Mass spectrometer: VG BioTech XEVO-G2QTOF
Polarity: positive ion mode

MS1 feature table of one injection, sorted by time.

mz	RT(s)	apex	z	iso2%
105.067	153	7.0e2	-	-
206.045	153	1.3e3	-	-
660.254	153	1.3e3	1	13
199.060	154	5.6e2	-	-
418.245	154	6.3e2	1	-
342.211	155	5.2e2	-	-
204.034	155	7.8e2	-	-
158.002	155	5.7e2	-	-
487.260	158	6.7e2	-	-
244.132	158	5.6e2	-	-
281.148	158	8.1e2	-	-
355.105	158	5.7e2	-	-
461.183	158	5.3e2	-	-
182.117	159	1.3e3	-	-
438.142	159	7.4e2	-	-
224.127	159	5.2e2	-	-
660.248	159	6.3e2	-	-
461.197	159	7.0e2	1	-
298.100	160	7.0e2	-	-
179.034	160	1.5e3	-	-
762.112	160	6.3e2	-	-
438.139	160	8.4e2	1	-
495.233	160	7.1e2	1	-
298.096	161	6.1e2	-	-
193.133	161	1.4e3	-	-
460.164	161	5.1e2	-	-
763.114	161	5.6e2	-	-
1117.221	161	9.2e2	-	-
357.105	161	8.6e2	-	-
177.054	161	1.7e3	-	-
165.046	161	1.5e3	1	-
495.228	161	6.0e2	-	-
358.205	162	8.9e2	-	-
1116.200	162	8.1e2	-	-
422.147	162	6.5e2	-	-
1117.183	162	5.6e2	1	-
145.028	162	1.2e3	-	-
288.015	162	6.0e2	-	-
325.093	162	1.3e3	-	-
461.196	162	8.6e2	-	-
353.087	162	1.8e3	1	-
1118.213	162	6.0e2	-	-
287.119	162	8.3e2	-	-
337.094	162	7.4e2	1	-
1114.185	162	5.4e2	-	-
288.169	162	1.4e3	-	-
325.090	162	1.1e3	-	-
1115.207	162	6.9e2	-	-
500.229	162	5.7e2	-	-
288.019	162	5.5e2	-	-
1116.188	162	5.6e2	-	-
449.194	163	5.9e2	-	-
422.145	163	1.1e3	-	-
328.123	163	1.0e3	1	-
461.186	163	8.1e2	-	-
461.193	163	7.8e2	-	-
500.237	163	9.7e2	-	-
287.115	163	1.1e3	-	-
460.160	163	9.7e2	-	-
478.171	164	1.3e3	-	-
762.101	164	5.2e2	-	-
132.044	164	1.4e3	-	-
502.252	165	7.6e2	1	-
438.140	165	7.4e2	-	-
353.094	165	6.7e2	-	-
353.078	165	5.8e2	-	-
346.131	165	9.4e2	-	-
460.153	165	8.7e2	1	-
472.245	165	6.5e2	-	-
472.237	165	7.5e2	-	-
307.169	165	1.1e3	-	-
158.961	165	9.2e2	-	-
660.171	165	8.6e2	-	-
463.205	167	6.8e2	1	-
559.196	167	5.8e2	-	-
438.145	167	5.4e2	-	-
438.138	167	6.3e2	-	-
265.154	167	6.3e2	-	-
159.091	168	9.7e2	-	-
521.273	168	5.2e2	-	-
213.075	168	6.0e2	-	-
526.232	168	6.0e2	-	-
105.070	168	1.9e3	1	-
146.059	168	1.6e3	-	-
190.075	168	7.3e2	1	-
190.078	168	5.8e2	1	-
120.057	168	6.9e2	-	-
158.081	171	6.5e2	-	-
514.192	172	8.2e2	-	-
550.290	172	1.4e3	-	-
418.239	172	1.1e3	1	-
550.286	173	1.8e3	1	-
158.002	173	5.2e2	-	-
532.188	174	5.2e2	-	-
514.203	175	5.3e2	-	-
460.160	175	5.2e2	-	-
494.162	175	5.7e2	-	-
494.175	175	6.6e2	-	-
775.227	176	7.4e2	-	-
627.156	176	6.1e2	-	-
515.193	176	5.8e2	-	-
775.241	176	6.2e2	-	-
183.065	176	5.9e2	-	-
320.149	176	5.2e2	-	-
494.162	176	9.6e2	-	-
461.189	176	7.1e2	-	-
532.181	176	6.3e2	-	-
137.059	176	1.2e3	-	-
460.159	177	8.2e2	1	-
130.966	177	5.4e2	-	-
515.198	177	9.0e2	-	-
775.213	177	6.6e2	-	-
158.004	177	5.7e2	-	-
235.144	178	1.9e3	-	-
158.961	178	1.3e3	-	-
774.225	179	7.1e2	-	-
503.255	180	8.7e2	-	-
583.279	180	5.5e2	-	-
497.105	180	5.5e2	-	-
480.184	181	8.0e2	-	-
158.002	181	7.2e2	-	-
503.259	182	1.9e3	-	-
611.153	182	1.1e3	-	-
165.054	182	6.0e2	-	-
355.110	182	5.8e2	-	-
822.319	182	5.3e2	-	-
265.157	182	8.3e2	-	-
612.162	183	5.7e2	1	-
130.159	183	5.6e2	-	-
503.258	183	1.4e3	-	-
822.300	183	6.3e2	-	-
595.168	183	7.4e2	-	-
339.108	183	6.7e2	-	-
473.248	183	1.3e3	1	-
383.096	183	9.9e2	-	-
393.063	183	1.2e3	-	-
840.321	184	7.8e2	1	-
854.343	184	6.1e2	-	-
473.244	184	6.2e2	-	-
503.254	184	6.8e2	-	-
190.049	184	8.3e2	-	-
506.207	184	7.1e2	-	-
401.170	184	5.4e2	-	-
1116.230	184	5.2e2	-	-
763.127	185	6.2e2	-	-
337.093	185	9.5e2	-	-
560.614	185	8.6e2	2	-
736.153	185	5.5e2	2	-
558.114	185	5.2e2	-	-
400.161	185	1.7e3	-	-
165.045	185	1.4e3	-	-
191.144	185	5.7e2	-	-
354.088	185	8.2e2	-	-
179.034	185	7.2e2	-	-
736.162	185	5.2e2	2	-
181.087	185	6.6e2	-	-
145.028	185	1.0e3	-	-
1116.201	185	6.5e2	1	51
169.049	185	1.3e3	1	-
762.109	186	7.4e2	1	-
357.108	186	1.4e3	-	-
822.322	186	6.0e2	-	-
498.199	186	1.3e3	-	-
337.088	186	7.5e2	-	-
474.266	187	1.4e3	-	-
532.687	187	5.7e2	2	-
478.173	187	1.1e3	-	-
854.336	187	7.9e2	-	-
145.030	187	6.0e2	-	-
158.963	187	5.2e2	-	-
532.185	187	1.1e3	-	-
468.214	189	1.2e3	-	-
450.108	189	5.3e2	-	-
595.167	189	8.4e2	-	-
468.209	189	1.3e3	-	-
449.108	190	1.9e3	-	-
760.220	190	5.4e2	-	-
518.242	190	6.8e2	-	-
822.311	190	5.7e2	-	-
478.165	190	7.7e2	-	-
518.258	190	5.8e2	-	-
470.234	190	5.7e2	-	-
470.229	190	6.9e2	1	-
497.110	190	6.4e2	-	-
504.265	191	1.1e3	-	-
536.261	191	1.8e3	1	10
654.256	191	6.8e2	1	-
478.176	191	6.0e2	1	-
518.247	191	5.3e2	-	-
654.264	192	7.9e2	1	-
759.211	192	5.7e2	-	-
1014.345	192	5.1e2	-	-
210.121	192	5.5e2	-	-
758.235	192	7.1e2	-	-
149.096	192	5.5e2	-	-
500.241	192	7.1e2	1	-
191.107	192	9.5e2	-	-
131.085	193	9.7e2	-	-
427.138	193	6.9e2	-	-
145.029	193	9.3e2	-	-
407.073	193	1.4e3	1	-
504.255	193	5.2e2	-	-
195.065	193	1.8e3	-	-
179.061	193	7.2e2	-	-
368.113	194	7.8e2	-	-
535.280	194	9.9e2	-	-
457.080	195	6.7e2	-	-
213.076	195	5.6e2	-	-
624.292	195	7.8e2	1	-
279.139	195	5.9e2	-	-
449.223	196	6.4e2	-	-
457.073	196	7.4e2	-	-
500.239	196	6.4e2	-	-
532.183	196	6.2e2	1	-
535.204	196	5.8e2	1	-
442.110	196	5.6e2	-	-
265.092	196	1.0e3	-	-
443.117	196	7.7e2	-	-
133.049	196	6.7e2	-	-
180.101	196	1.7e3	1	-
163.059	196	7.9e2	-	-
115.039	196	7.0e2	-	-
259.081	196	1.7e3	-	-
442.120	196	1.4e3	-	-
457.084	196	8.5e2	-	-
121.064	196	7.6e2	-	-
369.118	196	5.3e2	-	-
589.193	196	5.2e2	-	-
456.071	196	1.8e3	-	-
403.159	196	1.0e3	-	-
631.196	196	8.4e2	2	-
241.073	196	6.5e2	-	-
191.109	196	6.3e2	-	-
422.134	196	5.2e2	-	-
427.142	197	1.2e3	1	-
97.028	197	9.2e2	-	-
145.049	197	8.8e2	-	-
535.208	197	6.5e2	-	-
632.195	197	6.0e2	-	-
858.222	197	6.0e2	1	-
449.215	197	5.5e2	-	-
205.085	197	6.0e2	-	-
127.039	197	7.0e2	-	-
502.266	197	6.1e2	-	-
624.286	197	5.2e2	-	-
472.236	197	7.5e2	-	-
241.070	197	5.9e2	-	-
443.111	197	5.6e2	-	-
223.062	197	5.3e2	-	-
502.245	197	7.3e2	-	-
534.278	197	1.0e3	-	-
325.139	198	1.4e3	-	-
532.194	198	5.1e2	-	-
478.172	198	1.4e3	-	-
472.245	198	1.3e3	1	-
488.159	198	7.2e2	-	-
395.072	198	8.3e2	-	-
191.104	198	5.6e2	-	-
626.301	199	1.0e3	-	-
609.293	199	5.2e2	-	-
395.076	199	1.0e3	-	-
472.237	199	7.7e2	1	-
622.265	199	5.4e2	-	-
627.304	199	5.3e2	-	-
608.291	199	1.5e3	-	-
620.253	199	1.1e3	1	-
532.180	199	5.3e2	-	-
640.279	199	1.7e3	1	14
488.158	199	1.0e3	-	-
532.185	200	6.2e2	-	-
434.240	200	5.4e2	-	-
427.136	200	1.1e3	-	-
167.106	200	5.7e2	-	-
822.310	201	6.2e2	-	-
638.261	201	6.3e2	-	-
408.186	201	9.6e2	-	-
197.119	201	5.1e2	-	-
505.281	201	9.6e2	-	-
408.176	201	7.5e2	-	-
191.107	201	1.4e3	-	-
442.094	201	5.5e2	-	-
173.133	202	8.0e2	-	-
158.961	202	1.1e3	-	-
175.148	202	1.4e3	1	-
197.116	202	7.5e2	-	-
520.262	202	5.2e2	-	-
500.240	202	5.7e2	-	-
536.262	202	1.7e3	1	-
149.096	203	5.5e2	-	-
625.274	203	1.0e3	-	-
191.142	203	6.0e2	-	-
173.133	203	5.4e2	-	-
470.229	203	1.6e3	-	-
532.266	203	7.9e2	1	-
355.092	203	7.9e2	-	-
191.107	203	6.8e2	-	-
606.287	204	1.4e3	-	-
606.262	204	1.3e3	-	-
626.282	204	6.7e2	1	-
210.157	204	5.1e2	-	-
355.105	204	1.5e3	-	-
181.049	204	7.9e2	-	-
353.088	204	1.2e3	-	-
383.098	204	9.6e2	-	-
393.057	204	7.5e2	-	-
449.043	204	6.6e2	-	-
193.049	204	1.9e3	-	-
625.303	204	7.7e2	-	-
391.045	204	5.3e2	-	-
164.042	204	1.7e3	1	-
227.126	204	7.0e2	-	-
393.063	204	6.3e2	-	-
468.215	204	7.9e2	-	-
608.287	204	7.4e2	-	-
750.330	204	5.5e2	-	-
355.102	205	1.4e3	-	-
434.218	205	1.0e3	-	-
470.234	205	1.5e3	-	-
502.242	205	1.2e3	-	-
193.054	205	7.4e2	-	-
383.105	205	5.9e2	-	-
207.065	206	7.5e2	1	-
608.292	206	7.4e2	-	-
750.322	206	5.8e2	-	-
164.045	206	6.8e2	-	-
500.247	206	9.4e2	-	-
504.262	206	5.4e2	-	-
158.004	207	5.8e2	-	-
240.159	207	8.9e2	-	-
622.268	207	6.1e2	-	-
161.133	208	8.1e2	-	-
240.160	208	1.1e3	-	-
425.165	208	7.8e2	-	-
225.149	208	1.1e3	-	-
201.163	208	8.4e2	-	-
219.175	208	8.2e2	-	-
210.112	208	6.0e2	-	-
163.112	208	8.2e2	1	-
211.133	208	9.9e2	-	-
432.260	208	6.2e2	-	-
135.117	208	5.2e2	-	-
111.020	208	5.2e2	-	-
149.097	209	1.0e3	-	-
500.239	209	6.7e2	-	-
421.147	209	1.6e3	1	-
189.127	209	1.1e3	-	-
135.080	209	7.2e2	-	-
240.156	209	6.3e2	-	-
209.151	209	5.9e2	-	-
329.106	209	1.5e3	-	-
400.217	209	1.2e3	-	-
502.256	209	9.4e2	-	-
387.203	209	1.1e3	-	-
295.102	209	5.9e2	-	-
594.138	210	6.6e2	-	-
233.084	210	1.1e3	-	-
158.961	210	1.2e3	-	-
822.302	211	7.0e2	-	-
339.108	211	8.3e2	-	-
500.245	211	6.8e2	1	-
488.154	211	5.6e2	-	-
751.311	211	5.6e2	-	-
158.002	212	6.0e2	-	-
197.117	212	1.5e3	-	-
627.298	212	8.3e2	-	-
500.237	212	5.4e2	-	-
237.186	213	6.6e2	-	-
359.169	213	6.4e2	-	-
822.295	213	8.0e2	-	-
750.310	213	9.8e2	-	-
627.296	214	7.3e2	-	-
337.089	214	5.2e2	-	-
197.119	214	5.2e2	-	-
97.028	215	5.7e2	-	-
492.208	215	1.6e3	-	-
259.080	215	5.9e2	-	-
469.131	215	6.2e2	-	-
115.038	215	5.8e2	-	-
177.056	215	7.7e2	1	-
121.027	215	5.2e2	-	-
486.110	216	1.0e3	-	-
464.176	216	9.8e2	-	-
487.107	216	5.2e2	-	-
822.309	216	8.2e2	-	-
640.281	216	1.3e3	1	-
438.199	216	6.4e2	1	-
464.185	216	5.8e2	-	-
209.117	216	1.4e3	-	-
434.217	217	1.4e3	-	-
688.251	217	5.8e2	-	-
240.159	218	1.4e3	-	-
688.265	218	1.3e3	1	-
219.174	219	1.5e3	-	-
377.118	219	5.6e2	-	-
476.180	219	5.4e2	-	-
706.272	219	1.5e3	1	-
314.137	219	5.3e2	-	-
158.002	220	6.2e2	-	-
499.251	220	5.7e2	-	-
707.267	220	5.5e2	-	-
